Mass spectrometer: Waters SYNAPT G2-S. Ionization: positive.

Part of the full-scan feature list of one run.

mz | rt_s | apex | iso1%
175.148 | 39 | 6.9e3 | -
211.169 | 39 | 6.4e3 | -
192.138 | 39 | 6.3e3 | -
203.118 | 39 | 5.5e3 | -
121.101 | 39 | 5.5e3 | -
193.158 | 39 | 5.1e3 | -
148.076 | 39 | 4.7e3 | -
199.075 | 39 | 4.6e3 | -
271.082 | 39 | 4.5e3 | -
227.070 | 39 | 4.4e3 | -
105.070 | 39 | 3.6e3 | -
329.065 | 39 | 2.8e3 | -
176.107 | 40 | 6.6e3 | 15
230.118 | 40 | 4.1e3 | -
204.102 | 40 | 3.2e3 | -
164.071 | 41 | 2.0e4 | 14
287.055 | 41 | 1.4e4 | 16
176.071 | 41 | 5.3e3 | -
449.253 | 41 | 4.9e3 | -
193.049 | 41 | 4.8e3 | -
160.077 | 41 | 3.8e3 | -
158.060 | 41 | 3.3e3 | -
271.060 | 42 | 9.4e4 | -
250.144 | 42 | 9.2e3 | -
174.091 | 42 | 8.3e3 | -
187.123 | 42 | 6.0e3 | -
196.133 | 42 | 4.1e3 | -
369.027 | 42 | 4.1e3 | -
214.144 | 42 | 3.9e3 | -
367.011 | 42 | 3.9e3 | -
153.138 | 42 | 3.7e3 | -
246.113 | 42 | 3.6e3 | -
353.031 | 42 | 3.4e3 | -
134.060 | 43 | 2.9e5 | -
106.065 | 43 | 2.0e4 | -
177.102 | 43 | 9.9e3 | -
110.060 | 43 | 9.2e3 | -
118.065 | 43 | 5.7e3 | -
259.097 | 43 | 5.3e3 | -
225.161 | 43 | 3.6e3 | -
116.050 | 43 | 3.1e3 | -
162.055 | 44 | 5.1e4 | 8
351.017 | 44 | 3.8e4 | 14
209.128 | 44 | 2.2e4 | -
337.038 | 44 | 1.2e4 | -
140.070 | 44 | 5.5e3 | -
409.022 | 44 | 4.4e3 | -
242.012 | 44 | 3.7e3 | -
144.045 | 44 | 3.2e3 | -
196.097 | 44 | 2.9e3 | -
285.076 | 45 | 2.7e4 | -
151.123 | 45 | 6.0e3 | -
152.070 | 45 | 5.5e3 | -
170.063 | 45 | 4.5e3 | -
203.117 | 45 | 4.4e3 | -
124.043 | 45 | 4.2e3 | -
211.144 | 45 | 3.8e3 | -
122.060 | 46 | 1.1e5 | -
202.017 | 46 | 8.5e4 | -
301.071 | 46 | 3.3e4 | 15
190.086 | 46 | 1.1e4 | -
144.102 | 46 | 8.9e3 | -
179.143 | 46 | 7.7e3 | -
153.090 | 46 | 6.6e3 | -
172.076 | 46 | 6.1e3 | -
149.060 | 46 | 5.6e3 | -
223.096 | 46 | 5.2e3 | -
181.086 | 46 | 4.4e3 | -
227.140 | 46 | 4.1e3 | -
123.092 | 46 | 4.1e3 | -
207.113 | 46 | 3.3e3 | -
192.078 | 46 | 3.2e3 | -
195.113 | 46 | 3.0e3 | -
344.152 | 47 | 6.6e4 | -
123.055 | 47 | 3.2e4 | -
295.078 | 47 | 2.8e4 | -
136.062 | 47 | 2.3e4 | -
175.126 | 47 | 1.7e4 | -
166.050 | 47 | 1.4e4 | -
283.175 | 47 | 1.3e4 | -
219.138 | 47 | 1.3e4 | -
365.157 | 47 | 1.2e4 | -
281.106 | 47 | 1.2e4 | -
379.168 | 47 | 1.1e4 | -
174.091 | 47 | 1.1e4 | -
237.123 | 47 | 1.0e4 | -
349.183 | 47 | 1.0e4 | -
409.182 | 47 | 8.6e3 | -
305.156 | 47 | 8.0e3 | -
154.097 | 47 | 7.9e3 | -
108.044 | 47 | 7.4e3 | -
126.022 | 47 | 6.9e3 | -
237.149 | 47 | 6.6e3 | -
191.107 | 47 | 6.2e3 | -
137.107 | 47 | 6.2e3 | -
153.055 | 47 | 6.1e3 | -
151.111 | 47 | 6.1e3 | -
235.108 | 47 | 6.0e3 | -
360.147 | 47 | 5.9e3 | -
180.113 | 47 | 5.6e3 | -
268.154 | 47 | 5.5e3 | -
146.060 | 47 | 5.5e3 | -
372.232 | 47 | 5.1e3 | -
316.121 | 47 | 5.0e3 | -
184.108 | 47 | 4.8e3 | -
168.080 | 47 | 4.8e3 | -
290.141 | 47 | 4.7e3 | -
178.087 | 47 | 4.5e3 | -
197.129 | 47 | 4.4e3 | -
211.108 | 47 | 4.4e3 | -
137.060 | 47 | 4.4e3 | -
196.169 | 47 | 4.3e3 | -
216.138 | 47 | 4.3e3 | -
149.096 | 47 | 3.9e3 | -
393.208 | 47 | 3.9e3 | -
133.101 | 47 | 3.9e3 | -
177.127 | 47 | 3.8e3 | -
179.107 | 47 | 3.8e3 | -
182.081 | 47 | 3.7e3 | -
135.080 | 47 | 3.7e3 | -
242.175 | 47 | 3.6e3 | -
191.143 | 47 | 3.6e3 | -
132.081 | 47 | 3.5e3 | -
137.096 | 47 | 3.5e3 | -
229.123 | 47 | 3.5e3 | -
235.133 | 47 | 3.5e3 | -
126.055 | 47 | 3.3e3 | -
150.091 | 47 | 3.3e3 | -
147.117 | 47 | 3.2e3 | -
330.174 | 47 | 3.2e3 | -
163.112 | 47 | 3.2e3 | -
169.098 | 47 | 3.1e3 | -
114.066 | 47 | 3.1e3 | -
348.185 | 47 | 3.0e3 | -
130.065 | 47 | 3.0e3 | -
262.110 | 47 | 3.0e3 | -
187.147 | 47 | 2.9e3 | -
292.155 | 47 | 2.9e3 | -
233.154 | 47 | 2.9e3 | -
145.101 | 47 | 2.9e3 | -
131.085 | 47 | 2.7e3 | -
125.060 | 47 | 2.7e3 | -
127.039 | 48 | 6.1e4 | 6
234.149 | 48 | 3.0e4 | 16
215.085 | 48 | 1.9e4 | 12
298.201 | 48 | 1.2e4 | -
279.083 | 48 | 9.6e3 | -
313.070 | 48 | 6.6e3 | -
356.243 | 48 | 6.5e3 | -
265.155 | 48 | 6.3e3 | -
167.082 | 48 | 6.2e3 | -
266.138 | 48 | 5.5e3 | -
301.219 | 48 | 4.6e3 | -
189.127 | 48 | 3.6e3 | -
231.139 | 48 | 3.2e3 | -
358.258 | 48 | 3.0e3 | -
226.144 | 48 | 3.0e3 | -
251.150 | 48 | 2.9e3 | -
195.101 | 48 | 2.9e3 | -
200.107 | 48 | 2.9e3 | -
245.095 | 49 | 2.1e4 | -
411.183 | 49 | 1.3e4 | -
252.159 | 49 | 6.4e3 | -
166.123 | 49 | 6.4e3 | -
287.091 | 49 | 5.0e3 | -
239.139 | 49 | 4.8e3 | -
394.150 | 49 | 4.5e3 | -
256.154 | 49 | 4.0e3 | -
330.227 | 49 | 3.6e3 | -
223.144 | 49 | 3.4e3 | -
218.117 | 49 | 3.3e3 | -
244.154 | 49 | 3.1e3 | -
412.142 | 49 | 2.9e3 | -
153.066 | 51 | 4.9e4 | 7
310.162 | 51 | 9.8e3 | 18
398.253 | 51 | 9.6e3 | 23
168.066 | 51 | 5.4e3 | -
154.050 | 52 | 2.5e4 | 8
188.074 | 52 | 1.4e4 | -
137.043 | 52 | 8.5e3 | -
181.122 | 52 | 2.9e3 | -
208.097 | 52 | 2.8e3 | -
213.123 | 53 | 2.8e3 | 19
374.253 | 55 | 1.1e4 | 24
131.049 | 55 | 9.0e3 | 11
103.054 | 55 | 6.3e3 | -
270.170 | 56 | 7.3e3 | 19
297.144 | 60 | 3.9e3 | -
759.222 | 61 | 3.5e3 | -
514.534 | 61 | 3.1e3 | -
458.471 | 61 | 2.9e3 | 37
136.039 | 62 | 1.3e5 | -
181.097 | 62 | 7.5e3 | 11
199.108 | 62 | 6.0e3 | -
684.201 | 62 | 5.4e3 | 60
142.086 | 63 | 2.8e3 | -
298.097 | 64 | 4.8e3 | 22
136.062 | 64 | 4.8e3 | -
610.183 | 64 | 3.5e3 | 52
184.097 | 67 | 5.9e3 | 12
140.071 | 67 | 4.6e3 | -
125.071 | 67 | 4.6e3 | 9
167.093 | 68 | 3.1e4 | 9
154.098 | 68 | 7.6e3 | -
175.048 | 68 | 3.8e3 | -
278.136 | 68 | 2.9e3 | -
152.070 | 68 | 2.8e3 | -
183.113 | 69 | 6.7e3 | -
122.071 | 69 | 4.0e3 | -
319.126 | 69 | 3.5e3 | 21
228.063 | 69 | 3.2e3 | -
160.097 | 69 | 3.2e3 | -
329.193 | 69 | 3.1e3 | 17
140.082 | 70 | 1.5e4 | 9
175.126 | 70 | 3.3e3 | -
194.190 | 72 | 4.4e3 | -
281.993 | 72 | 3.7e3 | 15
151.061 | 72 | 3.1e3 | -
266.019 | 72 | 3.1e3 | -
150.055 | 73 | 1.2e4 | -
317.038 | 74 | 5.6e3 | 16
301.065 | 74 | 5.1e3 | 20
246.133 | 74 | 4.7e3 | -
289.116 | 75 | 3.6e3 | -
139.098 | 76 | 6.1e3 | 10
211.119 | 77 | 1.2e4 | 14
305.089 | 80 | 3.0e3 | 22
235.119 | 83 | 1.4e4 | 15
161.107 | 83 | 1.2e4 | 11
321.059 | 83 | 3.7e3 | -
197.128 | 84 | 1.4e4 | 14
327.047 | 86 | 5.7e3 | 15
121.065 | 86 | 2.9e3 | -
311.073 | 87 | 1.0e4 | -
252.121 | 87 | 3.2e3 | -
255.066 | 88 | 3.7e3 | -
130.086 | 89 | 4.1e3 | -
166.123 | 89 | 4.1e3 | -
136.062 | 90 | 2.4e4 | 10
268.104 | 91 | 1.7e4 | 12
151.061 | 91 | 3.8e3 | -
155.082 | 91 | 3.0e3 | -
127.039 | 91 | 2.9e3 | -
332.331 | 93 | 5.6e4 | 23
360.362 | 93 | 3.9e4 | 24
144.081 | 93 | 6.4e3 | 11
135.092 | 94 | 3.7e3 | -
139.050 | 103 | 4.1e4 | -
169.133 | 104 | 4.7e3 | -
150.055 | 104 | 3.4e3 | -
177.102 | 107 | 4.5e4 | 11
150.077 | 107 | 3.7e3 | -
116.107 | 109 | 5.7e3 | 9
149.107 | 113 | 3.8e4 | 10
184.064 | 116 | 9.9e3 | -
222.020 | 116 | 5.4e3 | -
142.086 | 117 | 6.6e3 | -
104.107 | 117 | 3.9e3 | 6
114.066 | 118 | 1.0e5 | -
130.122 | 119 | 1.2e4 | 8
227.125 | 119 | 4.6e3 | -
112.112 | 120 | 3.8e3 | 8
115.069 | 121 | 3.9e3 | 11
183.113 | 122 | 4.8e3 | -
118.123 | 123 | 3.5e3 | -
150.055 | 126 | 6.8e3 | 13
258.108 | 126 | 5.7e3 | 20
137.046 | 126 | 4.4e3 | -
316.211 | 126 | 3.3e3 | 17
112.050 | 127 | 1.4e4 | 6
610.183 | 127 | 3.3e3 | 58
227.139 | 127 | 2.9e3 | -
275.110 | 128 | 7.2e3 | 14
297.058 | 128 | 5.7e3 | 15
259.078 | 128 | 3.5e3 | 18
300.217 | 128 | 3.5e3 | -
166.072 | 129 | 1.1e5 | 7
457.088 | 129 | 8.6e3 | 22
149.046 | 129 | 8.1e3 | -
180.102 | 129 | 4.8e3 | 15
124.050 | 129 | 3.4e3 | -
130.065 | 131 | 8.3e3 | -
441.115 | 131 | 4.6e3 | 24
487.062 | 131 | 4.4e3 | 24
269.075 | 131 | 3.6e3 | 24
377.145 | 132 | 6.1e3 | 22
243.101 | 132 | 5.7e3 | 17
144.044 | 132 | 5.6e3 | 18
436.159 | 132 | 4.9e3 | -
180.088 | 132 | 3.4e3 | -
125.107 | 132 | 3.0e3 | -
271.092 | 132 | 2.8e3 | -
366.154 | 133 | 8.9e3 | 25
684.201 | 133 | 4.4e3 | -
471.088 | 133 | 3.3e3 | 26
190.050 | 134 | 1.5e4 | 13
227.102 | 134 | 3.2e3 | -
383.112 | 135 | 3.2e3 | -
170.092 | 135 | 2.9e3 | -
174.149 | 136 | 6.9e3 | 17
126.066 | 136 | 5.8e3 | -
179.081 | 136 | 4.5e3 | -
139.050 | 136 | 4.2e3 | -
172.039 | 137 | 3.0e3 | -
273.075 | 138 | 1.6e4 | -
449.106 | 138 | 6.9e3 | -
759.221 | 140 | 2.7e3 | -
200.128 | 142 | 1.0e4 | 10
130.123 | 144 | 7.7e3 | 10
112.112 | 144 | 4.9e3 | -
103.054 | 144 | 4.5e3 | 11
131.049 | 145 | 7.4e3 | -
410.180 | 145 | 4.7e3 | 23
165.102 | 146 | 2.5e4 | 8
475.138 | 150 | 2.9e3 | 21
317.095 | 151 | 4.5e3 | 15
685.202 | 157 | 3.0e3 | -
758.219 | 158 | 3.8e3 | -
159.051 | 161 | 6.5e3 | 6
334.121 | 162 | 5.0e3 | 16
176.078 | 162 | 3.8e3 | -
279.133 | 162 | 3.3e3 | -
297.144 | 163 | 4.0e3 | 19
138.055 | 166 | 2.1e4 | 8
118.065 | 169 | 1.0e4 | 11
180.065 | 169 | 4.4e3 | -
150.091 | 170 | 1.1e4 | 12
105.033 | 170 | 1.0e4 | 8
170.081 | 170 | 6.0e3 | 14
270.170 | 171 | 3.7e3 | 18
148.133 | 173 | 3.5e3 | -
180.102 | 175 | 3.0e3 | 15
130.065 | 177 | 9.9e3 | 11
104.107 | 177 | 5.8e3 | -
160.133 | 180 | 8.3e3 | -
499.055 | 182 | 3.4e3 | 29
124.076 | 183 | 3.7e3 | 10
444.055 | 185 | 3.9e3 | 34
501.052 | 185 | 2.8e3 | -
446.053 | 186 | 4.6e3 | 29
338.050 | 186 | 3.7e3 | -
340.047 | 187 | 2.8e3 | -
297.144 | 196 | 5.1e3 | 17
116.107 | 197 | 1.2e4 | 8
366.154 | 198 | 1.7e4 | 18
190.123 | 198 | 3.9e3 | -
299.160 | 198 | 3.2e3 | 15
137.046 | 200 | 3.3e3 | -
319.126 | 201 | 1.1e4 | 19
175.123 | 201 | 7.1e3 | 16
237.123 | 201 | 5.6e3 | 12
251.139 | 201 | 4.9e3 | 13
232.154 | 201 | 3.5e3 | -
148.112 | 201 | 3.3e3 | 12
192.102 | 201 | 2.9e3 | 16
219.113 | 201 | 2.8e3 | 20
263.139 | 202 | 9.7e3 | 17
279.134 | 202 | 8.0e3 | 16
335.100 | 202 | 6.1e3 | 16
116.071 | 202 | 4.3e3 | 10
280.165 | 204 | 7.0e3 | 21
374.253 | 205 | 6.1e3 | 19
301.212 | 205 | 4.9e3 | 18
243.101 | 210 | 1.1e4 | 18
383.112 | 210 | 5.9e3 | 24
457.088 | 210 | 3.1e3 | 22
436.159 | 212 | 9.6e3 | 23
123.044 | 212 | 3.2e3 | -
273.075 | 213 | 3.1e4 | 13
449.106 | 213 | 1.3e4 | 24
165.102 | 214 | 4.9e3 | -
304.300 | 219 | 3.5e3 | -
180.100 | 220 | 6.9e3 | 16
158.118 | 221 | 6.0e5 | 7
447.091 | 221 | 1.8e4 | 24
271.060 | 221 | 1.6e4 | 14
196.073 | 221 | 6.3e3 | -
315.227 | 221 | 5.7e3 | 17
110.060 | 222 | 4.8e3 | -
181.086 | 226 | 4.6e3 | 17
144.081 | 226 | 3.2e3 | 13
282.119 | 229 | 8.6e3 | 14
132.102 | 229 | 4.4e3 | -
150.077 | 230 | 1.0e4 | 8
433.112 | 230 | 3.2e3 | 22
257.081 | 231 | 6.5e3 | 19
120.081 | 232 | 4.0e3 | 12
206.045 | 234 | 1.4e4 | 10
160.039 | 234 | 2.9e3 | 12
157.076 | 235 | 3.1e3 | -
301.212 | 236 | 1.1e4 | 16
182.058 | 239 | 1.3e4 | 8
166.084 | 240 | 9.8e3 | -
309.179 | 240 | 3.0e3 | 18
285.076 | 241 | 7.5e3 | 17
287.196 | 242 | 2.3e4 | 15
461.107 | 242 | 5.3e3 | 24
431.096 | 244 | 4.3e4 | 21
261.181 | 244 | 2.8e3 | 15
255.065 | 245 | 3.9e4 | 14
